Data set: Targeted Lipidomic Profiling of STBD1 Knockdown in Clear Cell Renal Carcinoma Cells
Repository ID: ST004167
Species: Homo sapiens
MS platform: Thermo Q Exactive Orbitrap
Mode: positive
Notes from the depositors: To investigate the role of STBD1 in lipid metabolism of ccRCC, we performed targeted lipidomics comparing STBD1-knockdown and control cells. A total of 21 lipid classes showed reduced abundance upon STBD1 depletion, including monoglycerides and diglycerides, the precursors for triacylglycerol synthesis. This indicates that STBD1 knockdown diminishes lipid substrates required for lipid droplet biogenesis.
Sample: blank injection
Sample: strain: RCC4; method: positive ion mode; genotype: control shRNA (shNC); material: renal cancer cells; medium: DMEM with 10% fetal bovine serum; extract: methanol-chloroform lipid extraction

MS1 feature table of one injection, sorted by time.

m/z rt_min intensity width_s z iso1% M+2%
806.5691 8.13 1.1e7 9 1 49 22
756.5536 8.13 1.8e6 9 1 42 8
379.3540 8.13 9.2e5 8 - - -
730.5374 8.13 8.2e5 8 1 36 -
702.5734 8.13 6.5e5 6 - - -
782.5690 8.15 3.6e6 11 1 42 16
836.5434 8.15 3.3e6 7 1 74 24
764.5580 8.15 1.5e6 9 1 54 -
770.5688 8.15 1.5e6 9 1 41 -
885.5455 8.15 5.8e5 9 - - -
740.5234 8.15 5.5e5 9 - - -
718.5375 8.15 5.3e5 12 1 56 -
832.5849 8.18 8.5e6 9 1 49 15
338.3413 8.18 5.6e5 15 - - -
738.6467 8.20 1.2e8 7 1 45 11
706.5378 8.20 4.6e7 7 1 42 10
737.6409 8.20 5.3e6 7 - - -
603.5346 8.20 4.6e6 7 1 49 12
369.3514 8.20 1.4e6 7 1 25 -
880.5909 8.20 1.2e6 7 1 42 15
863.5648 8.20 9.6e5 9 1 52 -
760.6284 8.23 1.6e7 8 1 44 11
627.5346 8.23 1.2e7 7 1 45 12
728.5199 8.23 4.3e6 9 1 43 -
904.5911 8.23 3.8e6 7 1 50 18
887.5644 8.23 3.5e6 7 1 55 14
909.5454 8.23 8.4e5 7 1 41 -
653.5498 8.25 9.3e5 9 1 46 -
499.5214 8.25 8.5e5 6 - - -
776.6045 8.25 7.8e5 8 1 42 -
759.6220 8.25 7.4e5 8 - - -
828.6156 8.25 5.8e5 11 1 54 -
539.5137 8.28 6.8e5 6 1 32 -
492.4774 8.31 5.3e5 8 1 36 -
536.1654 8.33 2.0e7 8 1 50 30
584.5612 8.33 3.0e6 8 1 43 9
532.4701 8.33 7.0e5 8 1 31 -
519.1389 8.33 5.2e5 8 1 41 29
732.5535 8.36 2.5e7 18 1 45 11
766.5738 8.36 1.2e6 13 1 52 14
